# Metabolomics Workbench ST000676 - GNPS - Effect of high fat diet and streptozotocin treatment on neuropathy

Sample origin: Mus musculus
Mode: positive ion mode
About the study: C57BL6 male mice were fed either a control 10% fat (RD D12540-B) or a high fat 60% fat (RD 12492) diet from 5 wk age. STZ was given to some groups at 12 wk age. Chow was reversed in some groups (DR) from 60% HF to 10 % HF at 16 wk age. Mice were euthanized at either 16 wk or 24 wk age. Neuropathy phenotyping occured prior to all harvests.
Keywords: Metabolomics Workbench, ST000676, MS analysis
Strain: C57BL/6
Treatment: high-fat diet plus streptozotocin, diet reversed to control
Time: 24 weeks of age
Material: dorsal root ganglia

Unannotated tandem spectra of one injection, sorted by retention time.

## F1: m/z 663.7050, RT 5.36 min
312.3626 100
352.3605 11
439.2066 6
495.2636 11
495.2865 5
551.3322 9
607.3889 11
663.7086 23

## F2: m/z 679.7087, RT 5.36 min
340.3586 100
679.7125 36

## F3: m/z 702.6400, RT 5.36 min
184.0734 19
312.3633 100
702.6306 17

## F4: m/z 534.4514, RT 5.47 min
88.1129 43
307.1136 3
363.1633 9
419.2328 3
461.2784 4
475.2833 8
475.3072 3
516.4309 3
517.3495 35
534.4507 100

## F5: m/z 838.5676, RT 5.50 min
339.2963 4
413.2792 3
470.3316 4
495.4069 5
561.5205 10
649.5247 60
652.5337 6
653.5454 39
662.3957 3
751.4304 3
751.4770 4
780.5598 9
804.5309 3
821.5448 8
821.5775 4
838.5566 100

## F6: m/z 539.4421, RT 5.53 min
59.0631 20
88.1128 15
206.1193 2
208.1416 3
252.1282 4
261.1304 1
313.3683 5
522.3979 2
522.4188 3
539.4435 100

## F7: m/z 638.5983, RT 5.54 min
284.3360 1
285.1613 3
285.3318 2
301.1358 1
312.3520 2
312.3697 3
326.3774 17
331.3156 1
335.3348 2
368.3626 2
523.4442 1
523.4779 6
638.6012 100

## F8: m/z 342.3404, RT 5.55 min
282.3157 17
301.1412 100

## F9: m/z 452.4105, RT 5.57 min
100.0394 7
182.1153 34
200.1284 3
394.4065 4
434.4355 2
452.4102 100

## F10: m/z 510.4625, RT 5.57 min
59.0609 13
326.3778 6
329.1734 4
469.3300 54
475.4368 4
492.5362 2
493.3965 6
493.4121 3
493.4262 2
493.4568 13
510.4662 100

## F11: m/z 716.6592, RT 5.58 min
326.3781 100
716.6527 53

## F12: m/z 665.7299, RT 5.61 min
312.3642 42
326.3788 100
550.4991 17
665.7307 45

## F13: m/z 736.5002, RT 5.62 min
184.0752 10
551.5067 61
553.4822 9
577.5165 4
595.4734 100
595.5097 12
595.5370 8
678.4943 4

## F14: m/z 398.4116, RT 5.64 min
59.0614 18
135.1157 1
310.3156 5
310.3518 2
340.3709 5
380.3917 7
380.4247 4
381.3572 10
381.3812 10
398.4074 100

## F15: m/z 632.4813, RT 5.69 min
102.1286 22
298.3448 9
299.3474 5
354.3693 3
354.4120 55
632.4867 100

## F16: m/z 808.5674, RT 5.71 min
184.0731 15
222.0906 1
264.2701 3
298.3425 1
537.3442 3
548.5419 4
550.3479 2
601.5298 1
606.4186 1
621.4446 1
623.5064 3
649.4554 2
650.4411 4
666.4517 1
678.4794 1
710.5960 17
728.5991 4
808.5742 100

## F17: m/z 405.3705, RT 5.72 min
209.1501 4
251.1973 11
293.2453 26
298.3492 1
405.3704 100

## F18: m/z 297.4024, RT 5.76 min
121.0278 5
149.0227 100
150.0266 95
205.0858 10
206.0895 22
280.1635 34

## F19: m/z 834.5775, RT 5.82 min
184.0735 39
262.2520 12
556.5488 9
563.3576 4
574.5596 24
577.5285 4
649.5242 78
703.5674 14
736.6093 100
754.5892 7
754.6277 27
776.5742 5

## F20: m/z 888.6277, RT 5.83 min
184.0740 9
611.5444 8
627.5364 10
628.5402 69
703.5686 17
830.5733 100

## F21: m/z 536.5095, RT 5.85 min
59.0590 4
59.0642 4
147.0678 8
249.1467 4
281.0512 18
298.3479 81
299.3528 15
364.1769 9
399.0327 9
415.0226 6
441.1046 19
476.2973 10
503.1135 10
536.5132 100

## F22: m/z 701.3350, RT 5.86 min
184.0733 14
575.5059 100

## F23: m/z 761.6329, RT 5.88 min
184.0726 26
703.5767 100

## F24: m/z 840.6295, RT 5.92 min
184.0733 12
651.5375 16
653.5502 6
654.5500 4
655.5565 31
697.5185 4
698.5300 6
699.5261 64
782.5729 100

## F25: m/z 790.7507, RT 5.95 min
369.3521 4
603.5367 18
604.5393 24
605.5424 100
649.5124 6

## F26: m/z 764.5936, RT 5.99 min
184.0724 7
337.2739 12
579.5273 12
623.5045 100
706.5405 43

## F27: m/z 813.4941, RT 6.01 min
341.3051 8
342.3083 7
627.5353 18
628.5377 100

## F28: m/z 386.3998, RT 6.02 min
147.1177 2
161.1314 2
282.3175 17
284.3315 27
300.3273 22
368.3884 37
369.3526 51
386.4001 100

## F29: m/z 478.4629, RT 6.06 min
88.1133 100
415.4311 5
443.4453 5
461.4378 51
478.4629 90

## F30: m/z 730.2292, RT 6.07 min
184.0726 100
185.0751 9

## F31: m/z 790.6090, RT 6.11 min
184.0726 14
603.5346 5
604.5390 8
605.5432 40
732.5557 100

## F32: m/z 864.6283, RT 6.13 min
184.0730 10
723.5355 7
806.5696 100
864.6183 20

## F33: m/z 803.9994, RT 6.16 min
184.0720 33
413.2689 41
604.5378 20
617.5356 9
617.5721 9
618.5446 100
618.5743 38
619.5449 20
621.4860 69
717.5894 11
718.5894 9
732.5394 12
745.4789 62
758.5733 12
782.5759 18
783.5875 30
784.5739 9
804.0093 12

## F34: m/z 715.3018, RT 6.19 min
184.0678 9
325.3748 12
573.4948 56
574.5002 100
589.5184 8
600.4960 29

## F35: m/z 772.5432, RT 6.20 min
336.2898 5
339.2905 30
385.2752 24
388.2625 12
434.2714 2
506.2879 1
508.2862 2
587.5412 3
631.5104 8
754.5288 2
772.5391 100

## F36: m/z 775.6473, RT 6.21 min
184.0742 20
589.5592 4
590.5594 43
591.5327 5
613.6091 4
717.5914 100
775.6469 16

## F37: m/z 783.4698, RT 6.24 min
124.9998 7
184.0731 100
185.0756 42
781.0729 15

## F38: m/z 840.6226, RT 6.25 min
184.0729 11
655.5653 15
699.5366 70
782.5720 100

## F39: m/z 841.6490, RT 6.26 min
184.0724 10
656.5695 15
699.5333 8
700.5392 100
758.5707 4
782.5729 8
783.5748 89

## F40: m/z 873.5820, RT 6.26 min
184.0704 15
604.5541 6
605.5456 7
613.5556 100
614.5861 9
688.6328 16
700.5330 4
758.5722 62
786.5942 5
814.5410 5
856.6226 10
873.5690 28

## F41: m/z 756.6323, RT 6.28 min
184.0724 78
185.0761 4
264.2679 29
546.5840 4
558.5632 6
576.5684 39
594.5747 6
615.5390 6
627.5381 17
697.4689 12
697.5083 6
732.5511 7
738.6266 100
739.5483 5
754.1771 6
754.5200 8
754.5569 5

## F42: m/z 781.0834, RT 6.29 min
146.9809 12
184.0739 39
575.4996 18
575.5184 14
576.4971 16
597.4843 100
598.4882 39
625.4999 7
721.4799 96
722.4796 45
722.5068 16
722.5612 5
759.5570 5

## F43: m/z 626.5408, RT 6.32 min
193.1308 5
199.1439 5
259.2010 11
277.2146 34
277.2369 5
295.2275 33
309.2452 51
327.2540 67
591.4839 8
591.5316 9
609.5120 100
626.5391 96

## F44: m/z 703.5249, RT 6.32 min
184.0725 100
522.5234 9
523.5265 40
540.5331 14
541.5359 69
577.5198 62
685.5674 5

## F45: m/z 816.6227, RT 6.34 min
184.0734 13
631.5634 70
675.5386 9
758.5719 100

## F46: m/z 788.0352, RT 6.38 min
184.0727 34
185.0760 10
186.0799 7
603.5356 100

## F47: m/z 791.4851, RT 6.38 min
605.5534 34
606.5560 100
650.5258 27

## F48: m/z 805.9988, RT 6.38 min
125.0003 5
184.0739 100
605.5466 14
606.5587 60
623.4836 4
623.5391 5
650.5301 6
746.5620 5
746.6020 6
747.4865 5
747.5746 87

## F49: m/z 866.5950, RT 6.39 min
184.0732 9
681.5826 72
808.5895 100
866.5981 75

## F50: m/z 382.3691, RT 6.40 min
254.2851 3
282.3157 52
284.2967 3
312.3215 4
312.3322 3
322.3495 6
340.3604 17
382.3713 100

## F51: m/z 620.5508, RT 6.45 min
340.3940 60
341.3970 100
342.3993 61
620.5559 22

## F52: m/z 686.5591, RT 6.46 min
149.0212 15
185.0798 7
279.1580 10
297.2403 15
299.2586 18
313.2747 7
340.3847 8
376.2589 7
390.2787 12
391.2752 15
391.2894 17
413.2911 32
427.3050 9
441.3249 34
523.4725 100
537.4803 11
545.4912 21
669.5495 14

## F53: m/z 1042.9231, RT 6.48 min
340.3950 100
731.6180 10
1042.9136 72

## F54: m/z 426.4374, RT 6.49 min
59.0621 21
72.0810 5
282.3124 10
285.2370 32
324.3679 3
338.3821 35
352.3956 14
368.3953 15
368.4245 7
384.3621 11
385.2897 22
426.4320 100

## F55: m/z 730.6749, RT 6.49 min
184.0725 6
340.3938 100
730.6699 22

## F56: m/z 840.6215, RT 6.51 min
655.5673 100
699.5333 9
782.5709 12

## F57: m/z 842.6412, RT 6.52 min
184.0731 11
657.5787 29
701.5507 5
784.5874 100

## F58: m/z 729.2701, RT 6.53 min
184.0722 31
264.2693 12
264.2863 25
265.2694 31
282.2686 10
339.2946 13
340.2985 48
390.2627 27
547.5411 25
548.5302 49
548.5610 11
549.5298 29
549.5510 60
566.5359 11
566.5678 36
567.5547 100
567.6006 7
603.5399 14

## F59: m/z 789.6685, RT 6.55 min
184.0726 19
603.5380 8
604.5388 100
605.5510 23
731.6106 78
789.6689 11

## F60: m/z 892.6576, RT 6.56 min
184.0718 8
615.5724 13
630.6053 8
631.6203 5
632.6033 9
632.6351 6
648.6256 12
649.6246 8
650.6407 23
707.5972 100
794.6541 12
812.6851 25
832.5396 10
834.6052 85
875.5956 4
